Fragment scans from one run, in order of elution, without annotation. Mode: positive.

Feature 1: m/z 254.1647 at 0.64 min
strong (>30%): 195.112
medium (5-30%): 98.060 125.072 126.075 147.042 166.136 167.118 177.115 194.131 196.121
weak (<5%): 84.082 197.118 205.090 237.133

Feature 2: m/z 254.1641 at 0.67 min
strong (>30%): 195.113
medium (5-30%): 71.069 98.061 123.101 125.070 166.136 167.117 168.121 193.102 194.132 196.118 198.921 234.959 237.133
weak (<5%): 116.069 156.073

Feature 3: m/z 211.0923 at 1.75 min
strong (>30%): 168.070 183.089 196.064 197.073
medium (5-30%): 93.040 110.079 139.054 149.035 151.003 167.165 169.057 179.063 182.091 183.155 192.063

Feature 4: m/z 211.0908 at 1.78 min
strong (>30%): 168.070 196.066 211.088
medium (5-30%): 85.084 169.074 171.061 179.063 182.078 183.090 185.110 195.057 197.070
weak (<5%): 115.056 144.067 167.066 177.056 192.083

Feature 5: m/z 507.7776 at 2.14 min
strong (>30%): 217.119 266.128 314.170 363.175
medium (5-30%): 110.073 155.100 195.113 213.123 226.121 235.121 296.152 328.188 328.678 333.666 345.167 346.154 413.227 473.222 474.207 475.218 476.258 491.230

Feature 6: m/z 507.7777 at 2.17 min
strong (>30%): 191.080 217.119 266.126 314.172 345.171 363.179
medium (5-30%): 110.071 147.074 155.095 181.101 208.106 218.124 226.120 235.121 237.120 286.146 328.678 346.148 364.183 446.220 473.229 474.211

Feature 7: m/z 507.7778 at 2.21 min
strong (>30%): 217.120 314.173
medium (5-30%): 70.069 86.099 110.069 181.098 183.149 191.082 208.110 209.093 218.119 235.119 237.118 249.098 266.125 267.129 315.174 318.162 346.150 363.181 473.230 474.216

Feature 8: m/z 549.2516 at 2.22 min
strong (>30%): 211.142 244.129
medium (5-30%): 86.093 120.066 133.069 147.075 180.114 181.064 183.147 197.122 204.124 229.159 245.131 250.156 292.209 302.182 310.207 324.144 333.165 356.094 440.273 536.616

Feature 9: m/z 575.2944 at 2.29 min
strong (>30%): 120.081 217.132 245.126 246.140 331.165 428.215
medium (5-30%): 70.072 115.090 169.057 216.096 226.125 227.116 266.126 314.137 324.175 332.159 341.176 366.855 391.199 429.220 447.261 575.303

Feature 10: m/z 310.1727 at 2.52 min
strong (>30%): 70.067 130.087 147.113 217.138 244.166
medium (5-30%): 71.086 84.084 103.055 104.054 116.070 120.084 121.088 129.102 135.092 209.127 215.068 218.132 226.157 227.130 245.163 246.168 300.172

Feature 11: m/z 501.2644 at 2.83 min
strong (>30%): 120.080 136.076 155.081 213.088 229.096 230.116 301.188 337.219
medium (5-30%): 70.066 183.150 184.072 217.135 231.121 233.129 240.162 245.138 252.136 261.119 284.136 302.148 387.203 399.204

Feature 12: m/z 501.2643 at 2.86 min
strong (>30%): 155.082 230.114
medium (5-30%): 127.088 136.074 137.069 183.146 188.105 204.137 213.095 217.132 231.116 233.127 245.123 252.130 258.126 261.123 290.147 302.158 329.186 337.224 365.217 399.204

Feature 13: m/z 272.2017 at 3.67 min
strong (>30%): 172.078 272.203
medium (5-30%): 90.040 104.918 115.008 145.047 146.062 158.054 159.067 160.073 170.061 175.068 184.075 185.083 186.094 198.086 211.140 212.114 242.165 270.192

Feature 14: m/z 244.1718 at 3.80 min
strong (>30%): 159.068 244.171
medium (5-30%): 130.067 144.040 146.059 162.047 172.079 175.070 176.082 184.074 185.081 186.053 189.068 190.115 197.065 242.153
weak (<5%): 125.069 147.066 168.081 174.083 198.086 228.151

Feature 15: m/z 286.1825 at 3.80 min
strong (>30%): 158.056 159.069 162.056 184.076 198.090 212.101 270.190
medium (5-30%): 136.086 145.055 146.055 147.066 156.080 160.070 168.081 172.077 174.055 188.074 199.086 202.103 210.096 211.095 226.121

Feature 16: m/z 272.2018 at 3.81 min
strong (>30%): 159.070 184.077 270.182 272.199
medium (5-30%): 163.062 168.073 172.080 173.080 175.060 185.081 186.093 188.079
weak (<5%): 143.058 146.055 160.064 162.059 174.041 198.091 207.049

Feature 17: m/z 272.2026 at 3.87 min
strong (>30%): 159.068 184.073 270.183 272.202
medium (5-30%): 146.059 168.078 172.072 173.079 175.066 185.082 186.092
weak (<5%): 144.082 160.072 167.066 169.090 188.105 196.073 199.067 218.154

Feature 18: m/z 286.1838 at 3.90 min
strong (>30%): 159.069 184.075 198.093 286.181
medium (5-30%): 117.057 130.065 145.058 156.086 158.059 162.054 163.070 172.076 175.067 176.074 183.066 185.079 186.054 199.095 200.101 202.102 212.115 226.124

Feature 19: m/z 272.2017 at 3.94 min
strong (>30%): 159.066 184.074 272.201
medium (5-30%): 160.074 172.074 173.081 175.066 185.088 186.088 198.094 270.186
weak (<5%): 92.059 130.064 147.058 155.994 161.074 187.090 199.080 210.086 214.124 228.112 232.038

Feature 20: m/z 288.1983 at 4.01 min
strong (>30%): 159.071 288.195
medium (5-30%): 120.052 146.057 158.059 160.073 160.161 162.058 172.079 175.062 184.077 185.084 186.083 187.098 188.072 189.077 198.090 203.078 214.115 270.193 286.184
weak (<5%): 119.160

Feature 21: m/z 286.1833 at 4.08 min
strong (>30%): 159.067 162.055 184.076 286.180
medium (5-30%): 130.070 133.047 144.043 147.068 156.086 158.061 163.056 172.078 175.064 176.061 183.066 185.083 186.090 188.067 198.091 200.076 212.107 240.139

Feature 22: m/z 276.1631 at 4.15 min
strong (>30%): 175.063 274.183
medium (5-30%): 120.060 130.064 140.070 146.062 147.065 159.067 160.068 162.056 163.053 172.079 178.054 178.918 185.075 187.092 188.096 189.071 191.071 207.057 242.136 273.202

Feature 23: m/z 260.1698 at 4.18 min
strong (>30%): 175.065 260.166
medium (5-30%): 146.061 147.069 176.068 188.071
weak (<5%): 189.076

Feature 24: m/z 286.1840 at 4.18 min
strong (>30%): 159.067 172.073 175.064 184.075 198.091
medium (5-30%): 116.049 144.044 158.064 162.058 173.075 174.058 176.075 183.068 186.085 187.064 188.074 199.095 200.095 212.110 226.128 270.187 284.196

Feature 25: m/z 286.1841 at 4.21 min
strong (>30%): 159.068 172.078 184.076 198.091 286.181
medium (5-30%): 130.064 132.042 146.056 158.062 160.076 162.053 170.058 175.062 176.070 183.066 185.081 186.070 189.074 199.098 202.087 212.104 240.139

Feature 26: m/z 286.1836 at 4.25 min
strong (>30%): 159.069 162.057 172.076 175.065 184.075 185.081 188.070 198.091
medium (5-30%): 130.064 145.047 158.060 160.077 173.087 174.057 183.069 199.094 200.092 212.106 214.129 226.121 240.135 270.192

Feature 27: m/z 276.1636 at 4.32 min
strong (>30%): 159.068 175.063 274.183
medium (5-30%): 146.062 147.067 158.062 160.066 162.054 172.077 176.067 186.093 188.070 202.085 256.169 273.204 276.164
weak (<5%): 163.061 217.109

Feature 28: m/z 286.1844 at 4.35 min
strong (>30%): 159.069 184.076 198.092 286.181
medium (5-30%): 144.047 158.059 160.075 162.055 172.075 173.078 174.059 175.062 176.072 183.069 185.080 186.080 188.072 199.096 200.095 212.109 226.123 240.139

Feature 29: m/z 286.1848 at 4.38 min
strong (>30%): 159.068 172.075 184.077 186.088 198.092 286.181
medium (5-30%): 146.061 156.082 158.060 160.074 162.056 174.057 175.064 176.070 183.068 185.082 188.070 199.093 212.108 226.123 240.137 268.169

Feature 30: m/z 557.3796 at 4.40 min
strong (>30%): 270.184 272.199 286.181 288.196
medium (5-30%): 159.070 188.052 230.119 241.135 267.098 271.199 273.198 277.160 282.941 287.182 289.191 301.030 444.232 514.999
weak (<5%): 236.035 285.198

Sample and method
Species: Pseudomonas aeruginosa
Mass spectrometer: microTOF LC
This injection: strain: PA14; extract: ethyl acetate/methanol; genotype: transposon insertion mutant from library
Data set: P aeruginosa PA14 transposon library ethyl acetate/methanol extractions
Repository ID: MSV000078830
